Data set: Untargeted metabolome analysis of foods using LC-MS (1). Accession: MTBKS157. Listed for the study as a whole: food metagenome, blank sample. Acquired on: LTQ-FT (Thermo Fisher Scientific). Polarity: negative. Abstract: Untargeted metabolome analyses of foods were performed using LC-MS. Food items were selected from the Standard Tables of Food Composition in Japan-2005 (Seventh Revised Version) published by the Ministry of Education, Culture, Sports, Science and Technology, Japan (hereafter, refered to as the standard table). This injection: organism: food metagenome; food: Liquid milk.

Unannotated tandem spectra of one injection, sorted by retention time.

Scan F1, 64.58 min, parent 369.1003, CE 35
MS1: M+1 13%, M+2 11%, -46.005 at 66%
<peaks>
323.2456 : 10000
351.3750 : 1340
332.9302 : 306
325.0535 : 290
324.0071 : 220
341.0885 : 212
336.3137 : 204
</peaks>

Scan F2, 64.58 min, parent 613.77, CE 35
<peaks>
595.1943 : 10000
347.0793 : 7046
598.1699 : 4026
339.3727 : 3479
512.0966 : 3391
478.7532 : 2996
578.5272 : 2805
589.9424 : 2705
287.2894 : 2698
552.5592 : 2524
</peaks>

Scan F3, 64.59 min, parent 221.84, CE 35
<peaks>
177.0911 : 10000
205.9596 : 9408
162.8901 : 7242
100.9883 : 6265
184.8951 : 5633
185.9908 : 5061
193.1104 : 4254
142.8790 : 3145
130.9973 : 3130
161.2101 : 2357
</peaks>

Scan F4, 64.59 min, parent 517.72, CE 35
<peaks>
482.1761 : 10000
454.2556 : 1371
508.8544 : 1322
499.2628 : 1227
480.2318 : 1218
446.2101 : 1116
481.4860 : 998
500.0457 : 989
471.3642 : 887
429.5144 : 735
</peaks>

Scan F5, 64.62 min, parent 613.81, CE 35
<peaks>
530.3813 : 10000
567.1231 : 8750
528.2215 : 8574
449.0052 : 8491
595.1824 : 8042
597.4921 : 7246
579.3483 : 6797
228.0571 : 6392
455.0437 : 6284
355.7386 : 5659
</peaks>

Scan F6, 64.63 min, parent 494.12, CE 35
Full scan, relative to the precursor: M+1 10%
<peaks>
456.4347 : 10000
458.1072 : 6865
457.3167 : 4612
475.6971 : 1541
477.1529 : 847
476.5254 : 790
448.4205 : 548
398.1309 : 533
203.0243 : 418
409.2685 : 366
</peaks>

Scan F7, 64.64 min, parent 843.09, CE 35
<peaks>
824.3937 : 10000
476.2153 : 9956
821.7636 : 5640
802.7695 : 3630
750.7497 : 2471
</peaks>

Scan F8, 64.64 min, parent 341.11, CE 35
<peaks>
323.1604 : 10000
296.9662 : 1165
279.1307 : 930
325.3492 : 464
263.0093 : 460
307.2783 : 450
304.3074 : 389
287.0618 : 356
235.1869 : 283
178.8340 : 273
</peaks>

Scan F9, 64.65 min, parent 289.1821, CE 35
<peaks>
271.2208 : 10000
244.7480 : 335
243.0844 : 271
</peaks>

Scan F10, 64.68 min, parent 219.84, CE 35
<peaks>
201.8696 : 10000
200.9954 : 1201
205.0590 : 694
183.9828 : 590
174.9729 : 542
184.8139 : 446
188.8823 : 348
83.1068 : 344
192.0050 : 336
148.8880 : 320
</peaks>

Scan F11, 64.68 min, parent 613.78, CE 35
<peaks>
608.7721 : 10000
595.3705 : 8276
567.4514 : 7500
551.4484 : 7461
598.0584 : 5200
559.8604 : 4404
481.2878 : 4241
518.2623 : 4094
523.5202 : 4094
367.0541 : 4084
</peaks>

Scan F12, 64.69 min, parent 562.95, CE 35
<peaks>
517.3665 : 10000
526.2231 : 6733
501.0425 : 4502
467.0356 : 3604
524.2938 : 3396
451.0390 : 3315
487.9321 : 3218
523.0869 : 3174
431.5038 : 3079
516.0076 : 2993
</peaks>
